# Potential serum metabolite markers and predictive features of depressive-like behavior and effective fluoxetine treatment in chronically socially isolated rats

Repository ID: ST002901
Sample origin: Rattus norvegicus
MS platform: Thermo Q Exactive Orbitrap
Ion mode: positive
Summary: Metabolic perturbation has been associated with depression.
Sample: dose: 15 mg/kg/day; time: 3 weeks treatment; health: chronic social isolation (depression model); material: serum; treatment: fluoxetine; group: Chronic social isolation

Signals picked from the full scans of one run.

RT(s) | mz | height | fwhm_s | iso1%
6 | 84.057 | 3.9e5 | 13 | -
10 | 64.016 | 1.9e5 | 25 | -
10 | 83.057 | 1.3e5 | 38 | -
10 | 81.047 | 3.7e4 | 49 | -
17 | 88.039 | 6.5e5 | 18 | -
17 | 132.102 | 5.4e5 | 21 | -
17 | 60.045 | 4.8e5 | 21 | -
17 | 105.042 | 3.7e5 | 25 | -
17 | 108.068 | 3.6e5 | 29 | -
17 | 64.016 | 2.5e5 | 20 | -
21 | 64.016 | 2.0e5 | 18 | -
35 | 83.054 | 5.7e4 | 46 | -
38 | 88.039 | 5.8e5 | 25 | -
42 | 83.065 | 4.4e4 | 43 | -
46 | 81.047 | 3.6e4 | 14 | -
49 | 896.768 | 3.5e5 | 27 | 57
53 | 722.606 | 1.4e6 | 10 | -
53 | 738.601 | 1.3e6 | 10 | -
53 | 671.574 | 1.2e6 | 10 | 49
53 | 445.366 | 1.1e6 | 10 | 32
53 | 706.611 | 7.7e5 | 10 | 54
53 | 599.502 | 2.0e5 | 17 | -
56 | 131.085 | 1.3e6 | 20 | -
56 | 319.226 | 1.1e6 | 13 | -
56 | 117.070 | 1.1e6 | 13 | -
56 | 119.085 | 1.1e6 | 20 | -
56 | 315.195 | 1.1e6 | 10 | -
56 | 335.221 | 9.2e5 | 10 | -
56 | 872.767 | 8.4e5 | 17 | 56
56 | 193.158 | 7.2e5 | 17 | -
56 | 333.205 | 6.8e5 | 10 | -
56 | 277.215 | 6.4e5 | 20 | -
56 | 121.101 | 6.4e5 | 20 | -
56 | 115.054 | 5.9e5 | 13 | -
56 | 135.117 | 5.7e5 | 10 | -
56 | 133.101 | 5.5e5 | 10 | -
56 | 145.101 | 4.9e5 | 10 | -
56 | 235.169 | 4.9e5 | 24 | -
56 | 128.107 | 4.7e5 | 17 | -
56 | 109.101 | 4.6e5 | 10 | -
56 | 128.062 | 4.3e5 | 13 | -
56 | 149.096 | 4.3e5 | 10 | -
56 | 165.091 | 4.3e5 | 13 | -
56 | 200.164 | 4.0e5 | 17 | -
56 | 233.153 | 3.9e5 | 10 | -
56 | 132.080 | 3.8e5 | 17 | -
56 | 282.278 | 3.8e5 | 17 | -
56 | 123.117 | 3.6e5 | 20 | -
56 | 141.070 | 3.2e5 | 13 | -
56 | 207.057 | 3.1e5 | 13 | -
56 | 135.080 | 3.1e5 | 13 | -
56 | 219.137 | 2.9e5 | 17 | -
56 | 151.111 | 2.7e5 | 10 | -
56 | 166.041 | 2.4e5 | 13 | -
56 | 125.015 | 2.3e5 | 17 | -
56 | 205.122 | 2.3e5 | 20 | -
56 | 846.751 | 2.2e5 | 17 | -
56 | 137.096 | 2.2e5 | 10 | -
56 | 171.138 | 1.9e5 | 17 | -
56 | 870.753 | 1.6e5 | 17 | -
56 | 152.070 | 1.5e5 | 17 | -
56 | 97.065 | 1.4e5 | 13 | -
59 | 183.101 | 8.0e5 | 13 | -
59 | 171.149 | 7.0e5 | 17 | -
59 | 386.252 | 6.4e5 | 24 | -
59 | 351.216 | 5.5e5 | 20 | -
59 | 123.080 | 3.9e5 | 13 | -
59 | 169.086 | 3.0e5 | 20 | -
59 | 251.185 | 2.9e5 | 20 | -
59 | 212.128 | 2.7e5 | 10 | -
59 | 139.111 | 2.1e5 | 17 | -
59 | 194.117 | 2.1e5 | 17 | -
59 | 614.482 | 2.1e5 | 17 | -
59 | 177.091 | 1.8e5 | 13 | -
59 | 153.091 | 1.5e5 | 27 | -
59 | 139.075 | 1.3e5 | 17 | -
59 | 167.106 | 1.3e5 | 27 | -
62 | 60.045 | 1.4e6 | 17 | -
62 | 300.201 | 1.4e6 | 17 | -
62 | 344.227 | 1.2e6 | 20 | -
62 | 114.091 | 1.0e6 | 24 | -
62 | 874.783 | 9.8e5 | 20 | 60
62 | 84.057 | 9.6e5 | 27 | -
62 | 83.063 | 7.0e5 | 13 | -
62 | 132.102 | 6.6e5 | 45 | -
62 | 61.040 | 6.1e5 | 20 | -
62 | 179.118 | 5.3e5 | 10 | -
62 | 627.533 | 4.9e5 | 20 | -
62 | 226.143 | 4.6e5 | 10 | -
62 | 848.766 | 3.2e5 | 17 | 48
62 | 125.096 | 2.9e5 | 20 | -
62 | 898.782 | 2.6e5 | 27 | 57
62 | 170.117 | 2.4e5 | 10 | -
62 | 67.042 | 2.3e5 | 66 | -
62 | 238.107 | 1.9e5 | 17 | -
62 | 101.071 | 1.6e5 | 20 | -
62 | 83.065 | 1.4e5 | 20 | -
62 | 83.050 | 1.3e5 | 24 | -
62 | 166.086 | 1.2e5 | 20 | -
62 | 180.102 | 1.0e5 | 14 | -
62 | 83.053 | 9.1e4 | 24 | -
66 | 152.107 | 7.3e5 | 10 | -
66 | 104.107 | 5.9e5 | 28 | 5
66 | 168.123 | 3.0e5 | 10 | -
66 | 208.133 | 2.8e5 | 14 | -
66 | 83.064 | 1.9e5 | 20 | -
66 | 520.331 | 1.8e5 | 14 | -
66 | 184.098 | 1.0e5 | 14 | -
66 | 477.309 | 7.1e4 | 10 | -
66 | 173.078 | 6.9e4 | 10 | -
69 | 223.169 | 1.1e6 | 10 | -
69 | 223.051 | 7.7e5 | 24 | -
69 | 386.135 | 6.8e5 | 21 | 20
69 | 207.038 | 2.5e5 | 18 | -
69 | 216.159 | 2.4e5 | 28 | -
69 | 225.049 | 2.2e5 | 24 | -
69 | 137.071 | 2.0e5 | 14 | -
69 | 150.091 | 1.3e5 | 14 | -
69 | 108.081 | 7.5e4 | 24 | -
69 | 343.339 | 6.2e4 | 18 | -
73 | 280.153 | 3.1e5 | 18 | -
73 | 301.215 | 2.8e5 | 14 | -
73 | 216.101 | 1.6e5 | 14 | -
77 | 183.101 | 5.3e5 | 14 | -
77 | 111.055 | 2.1e5 | 18 | -
77 | 151.086 | 1.6e5 | 18 | -
77 | 158.096 | 1.2e5 | 21 | -
77 | 130.061 | 1.0e5 | 21 | -
77 | 85.039 | 5.3e4 | 18 | -
80 | 202.086 | 9.7e5 | 17 | -
80 | 74.096 | 4.0e5 | 89 | -
80 | 335.221 | 2.5e5 | 17 | -
80 | 228.159 | 1.2e5 | 14 | -
80 | 306.206 | 1.1e5 | 10 | -
80 | 238.062 | 9.3e4 | 28 | -
80 | 155.118 | 7.4e4 | 17 | -
80 | 88.112 | 4.8e4 | 37 | -
83 | 166.086 | 6.8e5 | 14 | -
83 | 351.216 | 4.4e5 | 20 | -
83 | 205.041 | 3.3e5 | 14 | -
83 | 200.128 | 3.2e5 | 20 | -
83 | 177.046 | 2.9e5 | 14 | -
83 | 120.081 | 2.7e5 | 14 | -
83 | 252.159 | 2.5e5 | 20 | -
83 | 322.200 | 2.0e5 | 14 | -
83 | 341.210 | 1.9e5 | 14 | -
83 | 270.169 | 1.8e5 | 17 | -
83 | 168.102 | 1.8e5 | 14 | -
83 | 188.074 | 1.7e5 | 21 | -
83 | 214.143 | 1.6e5 | 20 | -
83 | 266.174 | 1.6e5 | 10 | -
83 | 333.205 | 1.5e5 | 23 | -
83 | 228.123 | 1.5e5 | 14 | -
83 | 154.086 | 1.4e5 | 36 | -
83 | 296.185 | 1.4e5 | 17 | -
83 | 267.170 | 1.3e5 | 20 | -
83 | 222.112 | 1.3e5 | 14 | -
83 | 235.169 | 1.3e5 | 14 | -
83 | 202.143 | 1.2e5 | 14 | -
83 | 161.071 | 1.2e5 | 17 | -
83 | 324.216 | 1.1e5 | 10 | -
83 | 226.107 | 1.1e5 | 27 | -
83 | 165.091 | 1.1e5 | 23 | -
83 | 272.148 | 7.2e4 | 30 | -
83 | 286.164 | 7.1e4 | 20 | -
83 | 121.065 | 7.0e4 | 16 | -
83 | 290.159 | 5.4e4 | 23 | -
83 | 195.138 | 5.2e4 | 10 | -
83 | 211.132 | 5.2e4 | 23 | -
83 | 276.143 | 5.1e4 | 10 | -
83 | 377.231 | 5.0e4 | 14 | -
83 | 181.085 | 4.7e4 | 23 | -
83 | 159.117 | 3.9e4 | 14 | -
83 | 304.174 | 3.8e4 | 26 | -
87 | 140.107 | 8.2e5 | 13 | -
87 | 151.096 | 7.9e5 | 13 | -
87 | 158.117 | 4.8e5 | 13 | -
87 | 168.123 | 4.3e5 | 16 | -
87 | 277.046 | 3.2e5 | 14 | -
87 | 563.264 | 1.4e5 | 13 | -
87 | 188.128 | 1.4e5 | 13 | -
87 | 251.185 | 1.2e5 | 20 | -
87 | 173.078 | 1.1e5 | 14 | -
87 | 109.065 | 5.6e4 | 23 | -
90 | 297.144 | 5.9e5 | 19 | 17
90 | 270.154 | 4.2e5 | 10 | -
90 | 315.194 | 1.9e5 | 13 | -
90 | 84.044 | 1.7e5 | 95 | -
90 | 389.114 | 1.0e5 | 16 | -
90 | 384.346 | 4.4e4 | 37 | -
90 | 82.053 | 3.2e4 | 16 | -
90 | 81.042 | 3.0e4 | 34 | -
90 | 136.021 | 2.8e4 | 37 | -
93 | 89.071 | 1.3e6 | 13 | -
93 | 124.039 | 1.1e6 | 10 | -
93 | 146.081 | 1.1e6 | 20 | -
93 | 212.128 | 1.0e6 | 13 | -
93 | 118.086 | 8.9e5 | 32 | 5
93 | 60.045 | 8.6e5 | 16 | -
93 | 196.096 | 8.5e5 | 13 | -
